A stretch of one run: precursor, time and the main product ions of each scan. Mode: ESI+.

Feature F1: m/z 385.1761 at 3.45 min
- main peaks (25-100%): 385.1732 367.1650 255.1129
- other peaks (0-25%): 280.9740 274.9133 263.0930 253.8994 252.0703 244.1215 233.0646 205.1295 183.1476 182.0226 176.0214

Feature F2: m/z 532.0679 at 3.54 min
- main peaks (25-100%): 532.0663 182.0278
- other peaks (0-25%): 530.0419 523.7789 381.9857 376.7012 353.9336 350.9337 349.0506 249.0560 247.1041 174.9361 138.0390 94.0654

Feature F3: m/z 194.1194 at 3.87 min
- main peaks (25-100%): 135.0442
- other peaks (0-25%): 194.1172 172.9532 167.0440 155.9513 154.9419 136.0895 136.0488 135.1202 107.0498 105.0734 98.9840 91.0567 76.9286

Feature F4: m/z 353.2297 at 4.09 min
- main peaks (25-100%): 353.2314
- other peaks (0-25%): 335.1989 294.2721 287.1169 258.9266 244.8922 237.1688 235.1032 234.1750 213.1626 211.1475 188.0610 175.0377 152.9520

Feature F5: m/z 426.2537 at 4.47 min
- main peaks (25-100%): 371.2583 354.2523 353.2466 335.2383
- other peaks (0-25%): 426.2517 409.2044 389.2690 372.2621 336.2382 317.2252 271.1700 245.1540 227.1420 145.1004

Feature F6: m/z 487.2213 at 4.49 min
- main peaks (25-100%): 481.2491 464.2525 463.2308 451.2354 445.2260 430.2543 429.2603 427.2180
- other peaks (0-25%): 482.2439 434.1693 335.2348 265.0204 145.1033 80.9474

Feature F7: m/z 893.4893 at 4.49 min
- main peaks (25-100%): 489.2178 487.2214
- other peaks (0-25%): 851.4760 624.6445 601.6117 490.2122 488.2301 452.2472 451.2392 447.2669 430.2724 429.2690 205.1615 80.9462

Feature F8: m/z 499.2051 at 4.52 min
- main peaks (25-100%): 452.2471 451.2456 443.1920
- other peaks (0-25%): 481.2430 466.2283 461.1905 454.7325 435.1740 425.1873 357.1651 276.0341 252.0911 236.9645 183.1199

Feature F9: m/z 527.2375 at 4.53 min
- main peaks (25-100%): 447.2713 429.2577
- other peaks (0-25%): 499.0982 481.2412 470.7245 463.2352 448.2819 445.2413 430.2664 341.0432 303.0272 219.9066 112.0802 99.0496

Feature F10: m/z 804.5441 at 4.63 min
- main peaks (25-100%): 804.5403
- other peaks (0-25%): 622.0416 560.5143 556.8081 488.9828 445.2410 431.7006 422.9813 416.9142 395.9395 316.0358 268.1671 226.9214 84.0423

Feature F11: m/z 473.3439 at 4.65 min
- main peaks (25-100%): 473.3435
- other peaks (0-25%): 408.2519 362.8517 359.3253 336.9200 327.0121 325.9686 261.1368 259.8620 238.8934 232.9979 211.0930 152.9726 122.9373

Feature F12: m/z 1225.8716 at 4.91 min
- main peaks (25-100%): 817.5834 374.2779 373.2738 355.2635
- other peaks (0-25%): 819.5888 818.5854 800.5761 799.5702 781.5632 392.2894 391.2839 375.2805 357.2719 356.2674

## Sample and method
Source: Bacteroides ovatus
Acquired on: maXis
Strain: Bacteroides ovatus 3_8_47FAA
Medium: fecal culture medium with bile salts
Time: 72 h anaerobic incubation
Material: bacterial culture
Extract: methanol
Method: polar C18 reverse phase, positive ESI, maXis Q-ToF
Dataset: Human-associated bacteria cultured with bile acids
